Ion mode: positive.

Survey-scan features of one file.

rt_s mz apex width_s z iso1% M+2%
1024 646.618 2.7e1 4 - - -
1024 393.302 1.9e1 3 - - -
1024 129.989 1.4e1 4 - - -
1024 505.448 8.1e0 4 - - -
1025 368.387 4.3e1 6 - - -
1025 620.608 3.7e1 5 - - -
1025 562.528 2.9e1 5 - - -
1025 595.591 2.4e1 4 - - -
1025 512.527 1.9e1 6 - - -
1025 414.285 1.7e1 4 - - -
1025 686.678 1.5e1 5 - - -
1025 105.954 1.5e1 3 - - -
1025 619.605 1.5e1 4 - - -
1025 525.513 1.4e1 5 - - -
1025 692.645 9.7e0 4 - - -
1026 538.542 2.6e1 4 - - -
1026 660.646 2.0e1 5 - - -
1026 541.546 9.1e0 3 - - -
1026 578.569 4.6e1 12 - - -
1026 580.581 4.5e1 7 - - -
1026 592.587 4.1e1 9 - - -
1026 590.562 2.9e1 9 - - -
1026 618.609 2.9e1 4 - - -
1026 391.289 2.4e1 4 - - -
1026 158.962 1.7e1 5 - - -
1026 259.162 1.2e1 8 - - -
1027 564.552 3.4e1 9 - - -
1027 680.486 3.1e1 5 - - -
1027 736.552 2.5e1 3 - - -
1027 534.511 2.4e1 4 - - -
1027 663.670 1.6e1 3 - - -
1027 124.085 1.4e1 5 - - -
1027 139.993 8.1e0 3 - - -
1027 491.434 7.1e0 6 - - -
1027 522.503 2.5e1 4 - - -
1027 560.510 2.2e1 3 - - -
1027 521.486 2.2e1 6 - - -
1027 621.609 1.9e1 4 - - -
1027 587.506 1.2e1 6 - - -
1027 514.544 1.2e1 4 - - -
1027 112.015 1.0e1 6 - - -
1027 731.516 8.1e0 3 - - -
1028 632.616 3.6e1 4 - - -
1028 182.194 3.1e1 3 - - -
1028 596.603 3.0e1 8 - - -
1028 586.523 2.0e1 4 - - -
1028 111.021 1.9e1 4 - - -
1028 526.431 1.6e1 3 - - -
1028 592.578 4.2e1 6 - - -
1028 747.517 3.0e1 3 - - -
1028 635.626 1.8e1 9 - - -
1028 355.274 1.7e1 4 - - -
1028 572.518 1.5e1 6 - - -
1028 702.704 1.5e1 5 - - -
1028 519.467 1.2e1 5 - - -
1029 610.624 3.3e1 14 - - -
1029 638.658 2.4e1 5 - - -
1029 215.128 2.2e1 5 - - -
1029 637.638 2.1e1 4 - - -
1029 622.619 3.9e1 7 - - -
1029 584.589 1.9e1 4 - - -
1030 618.587 3.2e1 7 - - -
1030 441.302 3.1e1 9 - - -
1030 588.545 2.8e1 12 - - -
1030 699.223 2.6e1 6 - - -
1030 591.568 1.6e1 5 - - -
1030 698.215 2.9e1 6 - - -
1030 660.636 2.1e1 4 - - -
1030 656.619 1.8e1 5 - - -
1030 102.092 1.5e1 4 - - -
1030 601.549 1.4e1 8 - - -
1031 566.567 3.9e1 14 - - -
1031 684.206 3.7e1 8 - - -
1031 564.545 3.3e1 5 - - -
1031 632.601 2.9e1 5 - - -
1031 616.578 2.8e1 7 - - -
1031 575.535 1.8e1 4 - - -
1031 146.985 3.2e1 10 - - -
1031 419.320 2.4e1 9 - - -
1031 129.988 2.0e1 8 - - -
1031 700.671 1.6e1 4 - - -
1032 620.613 4.6e1 14 - - -
1032 554.562 3.8e1 6 - - -
1032 550.529 3.4e1 2 - - -
1032 644.602 2.8e1 5 - - -
1032 630.601 2.7e1 7 - - -
1032 510.498 2.6e1 5 - - -
1032 548.523 2.6e1 11 - - -
1032 158.966 2.2e1 10 - - -
1032 586.515 2.1e1 5 - - -
1032 680.697 2.0e1 5 - - -
1032 182.183 1.9e1 3 - - -
1032 556.550 1.6e1 5 - - -
1032 690.181 1.1e1 4 - - -
1032 149.026 9.1e0 4 - - -
1032 731.710 7.1e0 4 - - -
1033 443.329 3.7e1 6 - - -
1033 590.574 3.6e1 8 - - -
1033 524.518 3.3e1 4 - - -
1033 636.660 3.2e1 3 - - -
